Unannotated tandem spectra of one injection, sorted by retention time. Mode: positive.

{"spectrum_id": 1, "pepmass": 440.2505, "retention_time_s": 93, "mass_to_charge": [87.057, 116.069, 120.082, 130.048, 147.076, 148.079, 167.120, 169.131, 174.015, 195.077, 197.127, 206.063, 226.117, 230.091, 235.121, 244.130, 245.129, 286.062], "ab": [181, 155, 232, 375, 682, 273, 162, 484, 174, 208, 500, 179, 157, 155, 157, 999, 249, 157]}

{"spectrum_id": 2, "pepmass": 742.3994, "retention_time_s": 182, "mass_to_charge": [86.096, 129.063, 171.111, 175.113, 213.120, 215.140, 216.139, 244.134, 282.146, 288.193, 299.170, 318.127, 354.208, 358.168, 367.206, 455.216, 529.255, 603.332], "ab": [321, 225, 530, 321, 191, 957, 289, 214, 176, 999, 223, 231, 180, 207, 174, 372, 218, 189]}

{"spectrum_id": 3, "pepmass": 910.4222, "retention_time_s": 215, "mass_to_charge": [229.154, 244.162, 411.189, 417.214, 440.249, 441.254, 488.288, 619.320, 755.395, 756.397, 772.377, 790.379, 791.383, 792.388, 874.407, 875.403, 892.418, 910.424], "ab": [162, 113, 103, 131, 343, 111, 224, 115, 237, 137, 104, 999, 347, 214, 274, 185, 168, 605]}

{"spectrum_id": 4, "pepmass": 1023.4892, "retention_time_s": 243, "mass_to_charge": [213.099, 229.150, 428.138, 440.257, 510.297, 530.298, 531.300, 552.294, 588.297, 650.827, 671.338, 763.469, 782.470, 906.803, 991.908, 1002.575, 1006.458, 1023.490], "ab": [231, 490, 190, 171, 174, 414, 183, 348, 215, 259, 202, 199, 225, 177, 215, 212, 174, 999]}

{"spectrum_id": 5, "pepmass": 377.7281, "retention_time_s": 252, "mass_to_charge": [119.050, 136.074, 167.120, 169.136, 184.136, 197.128, 198.131, 242.094, 251.160, 263.140, 264.140, 280.125, 282.188, 296.197, 297.203, 302.148, 365.255, 367.271], "ab": [142, 145, 92, 266, 122, 594, 230, 147, 100, 218, 154, 93, 145, 999, 293, 143, 143, 176]}

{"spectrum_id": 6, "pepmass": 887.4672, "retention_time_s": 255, "mass_to_charge": [199.103, 207.957, 342.247, 360.197, 365.221, 366.215, 383.235, 480.280, 481.281, 515.561, 530.775, 562.282, 588.297, 627.346, 628.347, 744.400, 879.635, 887.462], "ab": [87, 91, 84, 84, 230, 161, 143, 199, 231, 87, 96, 130, 95, 222, 119, 134, 102, 999]}

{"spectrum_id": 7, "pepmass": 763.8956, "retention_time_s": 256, "mass_to_charge": [147.074, 230.158, 235.143, 244.128, 245.130, 324.141, 357.212, 360.186, 361.229, 378.180, 459.764, 595.590, 610.333, 656.323, 657.321, 689.157, 761.394, 762.331], "ab": [66, 75, 105, 999, 207, 63, 150, 115, 61, 66, 62, 62, 66, 125, 62, 62, 108, 67]}

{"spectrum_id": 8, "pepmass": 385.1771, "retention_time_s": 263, "mass_to_charge": [100.992, 102.053, 148.058, 154.083, 156.078, 175.061, 187.102, 204.151, 237.092, 243.108, 248.148, 263.137, 279.072, 283.938, 292.092, 311.105, 345.314, 385.177], "ab": [138, 170, 163, 145, 156, 149, 154, 163, 140, 147, 163, 152, 184, 159, 140, 182, 142, 999]}

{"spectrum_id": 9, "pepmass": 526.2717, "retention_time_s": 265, "mass_to_charge": [114.094, 136.075, 171.091, 217.136, 229.154, 230.158, 234.130, 235.141, 245.130, 246.137, 277.158, 286.180, 361.168, 371.161, 383.229, 384.228, 389.173, 399.202], "ab": [243, 314, 164, 150, 999, 244, 160, 154, 353, 157, 190, 203, 173, 154, 457, 218, 150, 276]}

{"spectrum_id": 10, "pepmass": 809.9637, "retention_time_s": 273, "mass_to_charge": [151.009, 263.139, 286.176, 360.192, 361.195, 383.157, 388.162, 449.171, 459.088, 516.799, 558.324, 582.316, 608.979, 725.189, 736.992, 806.464, 808.428, 809.973], "ab": [115, 145, 99, 999, 364, 102, 99, 102, 107, 106, 115, 110, 120, 107, 102, 112, 107, 102]}

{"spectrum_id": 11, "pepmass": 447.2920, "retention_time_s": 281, "mass_to_charge": [110.098, 177.065, 199.095, 212.053, 222.102, 231.943, 233.104, 249.069, 250.175, 262.920, 272.978, 313.258, 355.052, 356.083, 387.163, 423.090, 431.192, 447.292], "ab": [82, 85, 96, 135, 105, 79, 99, 102, 90, 100, 87, 90, 80, 89, 92, 83, 93, 999]}

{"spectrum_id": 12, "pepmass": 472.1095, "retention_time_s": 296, "mass_to_charge": [84.049, 139.086, 140.068, 153.107, 164.078, 199.002, 203.988, 210.219, 226.996, 247.048, 258.114, 282.138, 296.956, 302.954, 308.124, 322.990, 331.184, 371.216], "ab": [128, 105, 119, 110, 121, 117, 131, 103, 105, 999, 135, 105, 110, 112, 106, 101, 105, 314]}

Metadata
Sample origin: Pseudomonas aeruginosa
MS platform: maXis
Study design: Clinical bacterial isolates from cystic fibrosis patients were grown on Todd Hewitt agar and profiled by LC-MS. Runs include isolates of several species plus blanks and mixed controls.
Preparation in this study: Isolates grown on Todd Hewitt agar plates, extracted and analyzed by LC-MS on a maXis qTOF.
Run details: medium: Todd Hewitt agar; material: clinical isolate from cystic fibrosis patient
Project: CF Strains Todd Hewitt Agar
